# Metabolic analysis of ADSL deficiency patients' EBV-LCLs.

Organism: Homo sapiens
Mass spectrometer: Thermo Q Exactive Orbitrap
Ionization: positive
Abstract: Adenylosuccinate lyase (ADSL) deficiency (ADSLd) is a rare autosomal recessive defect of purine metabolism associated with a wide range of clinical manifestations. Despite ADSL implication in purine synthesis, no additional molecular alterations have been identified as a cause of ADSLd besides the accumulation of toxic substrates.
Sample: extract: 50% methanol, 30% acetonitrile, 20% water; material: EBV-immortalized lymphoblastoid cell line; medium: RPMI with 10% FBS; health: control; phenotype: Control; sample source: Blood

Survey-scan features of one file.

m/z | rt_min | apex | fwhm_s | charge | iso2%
610.183 | 10.43 | 1.1e5 | 11 | - | -
145.979 | 10.43 | 1.1e5 | 6 | - | -
290.161 | 10.43 | 1.1e5 | 11 | - | -
104.099 | 10.43 | 1.1e5 | 13 | - | -
163.054 | 10.43 | 9.7e4 | 14 | - | -
167.101 | 10.45 | 3.2e5 | 20 | - | -
111.055 | 10.45 | 2.4e5 | 20 | - | -
146.165 | 10.45 | 2.3e5 | 21 | - | -
198.124 | 10.45 | 2.1e5 | 11 | - | -
173.092 | 10.45 | 1.8e5 | 18 | - | -
383.217 | 10.45 | 1.6e5 | 19 | - | -
432.068 | 10.45 | 1.6e5 | 14 | - | -
186.124 | 10.45 | 1.5e5 | 13 | - | -
141.066 | 10.45 | 1.4e5 | 15 | - | -
156.138 | 10.45 | 1.4e5 | 19 | - | -
193.134 | 10.45 | 1.4e5 | 20 | - | -
185.092 | 10.45 | 1.2e5 | 10 | - | -
207.019 | 10.45 | 1.1e5 | 9 | - | -
82.065 | 10.45 | 1.1e5 | 26 | - | -
140.069 | 10.45 | 1.1e5 | 11 | - | -
204.123 | 10.45 | 8.8e4 | 19 | - | -
184.097 | 10.45 | 8.3e4 | 5 | - | -
128.954 | 10.47 | 8.3e5 | 10 | - | -
300.202 | 10.47 | 2.4e5 | 24 | - | -
213.123 | 10.47 | 2.0e5 | 13 | - | -
138.066 | 10.47 | 2.0e5 | 28 | - | -
202.180 | 10.47 | 1.8e5 | 25 | - | -
131.082 | 10.47 | 1.8e5 | 11 | - | -
452.394 | 10.47 | 1.6e5 | 11 | - | -
342.202 | 10.47 | 1.3e5 | 10 | - | -
206.140 | 10.47 | 1.3e5 | 23 | - | -
168.946 | 10.47 | 1.2e5 | 6 | - | -
235.154 | 10.47 | 1.1e5 | 10 | - | -
244.118 | 10.47 | 1.1e5 | 11 | - | -
158.096 | 10.47 | 1.0e5 | 5 | - | -
100.039 | 10.47 | 9.6e4 | 45 | - | -
113.071 | 10.47 | 9.1e4 | 18 | - | -
88.076 | 10.49 | 1.1e6 | 10 | - | -
145.097 | 10.49 | 3.3e5 | 43 | - | -
127.087 | 10.49 | 3.0e5 | 21 | - | -
248.170 | 10.49 | 1.6e5 | 20 | - | -
295.166 | 10.49 | 1.3e5 | 9 | - | -
120.102 | 10.49 | 1.3e5 | 11 | - | -
254.139 | 10.49 | 1.1e5 | 16 | - | -
251.175 | 10.49 | 1.0e5 | 18 | - | -
127.098 | 10.49 | 1.0e5 | 14 | - | -
182.081 | 10.49 | 1.0e5 | 11 | - | -
666.132 | 10.51 | 4.2e5 | 9 | 1 | -
405.199 | 10.51 | 2.1e5 | 15 | - | -
212.067 | 10.51 | 1.7e5 | 9 | - | -
272.150 | 10.51 | 1.4e5 | 28 | - | -
218.102 | 10.51 | 1.3e5 | 6 | - | -
205.118 | 10.51 | 1.3e5 | 13 | - | -
273.167 | 10.51 | 1.2e5 | 11 | - | -
240.170 | 10.51 | 1.1e5 | 18 | - | -
198.185 | 10.51 | 1.0e5 | 16 | - | -
167.107 | 10.51 | 8.6e4 | 10 | - | -
106.050 | 10.53 | 9.7e5 | 5 | - | -
370.052 | 10.53 | 7.9e5 | 11 | - | -
426.048 | 10.53 | 7.3e5 | 10 | 1 | -
365.105 | 10.53 | 3.9e5 | 11 | - | -
392.034 | 10.53 | 2.8e5 | 7 | - | -
104.081 | 10.53 | 2.6e5 | 10 | - | -
430.071 | 10.53 | 1.5e5 | 10 | - | -
391.284 | 10.53 | 1.5e5 | 20 | - | -
297.148 | 10.53 | 1.5e5 | 13 | - | -
149.100 | 10.53 | 1.5e5 | 20 | - | -
236.149 | 10.53 | 1.3e5 | 24 | - | -
350.326 | 10.53 | 1.3e5 | 14 | - | -
320.243 | 10.53 | 1.2e5 | 16 | - | -
231.134 | 10.53 | 1.0e5 | 15 | - | -
159.076 | 10.53 | 9.8e4 | 13 | - | -
280.164 | 10.53 | 9.5e4 | 11 | - | -
210.170 | 10.53 | 9.0e4 | 13 | - | -
275.258 | 10.53 | 9.0e4 | 11 | - | -
179.107 | 10.53 | 8.2e4 | 11 | - | -
240.142 | 10.55 | 2.7e5 | 18 | - | -
576.192 | 10.55 | 2.7e5 | 11 | - | -
100.112 | 10.55 | 2.4e5 | 26 | - | -
193.095 | 10.55 | 2.2e5 | 6 | - | -
271.166 | 10.55 | 1.4e5 | 20 | - | -
256.175 | 10.55 | 1.3e5 | 16 | - | -
176.103 | 10.55 | 1.1e5 | 9 | - | -
150.014 | 10.55 | 9.2e4 | 6 | - | -
214.006 | 10.55 | 8.8e4 | 8 | - | -
197.117 | 10.55 | 8.8e4 | 16 | - | -
88.076 | 10.57 | 9.7e5 | 5 | - | -
386.166 | 10.57 | 5.7e5 | 11 | - | -
637.134 | 10.57 | 3.8e5 | 10 | - | -
374.037 | 10.57 | 3.1e5 | 25 | - | -
304.162 | 10.57 | 1.5e5 | 5 | - | -
151.032 | 10.57 | 1.3e5 | 18 | - | -
681.120 | 10.57 | 1.3e5 | 9 | - | -
162.984 | 10.57 | 1.2e5 | 14 | - | -
180.102 | 10.57 | 1.2e5 | 11 | - | -
74.060 | 10.57 | 1.1e5 | 23 | - | -
237.911 | 10.57 | 1.1e5 | 6 | - | -
140.071 | 10.57 | 1.0e5 | 10 | - | -
200.128 | 10.57 | 9.8e4 | 14 | - | -
157.170 | 10.59 | 8.8e5 | 49 | 1 | -
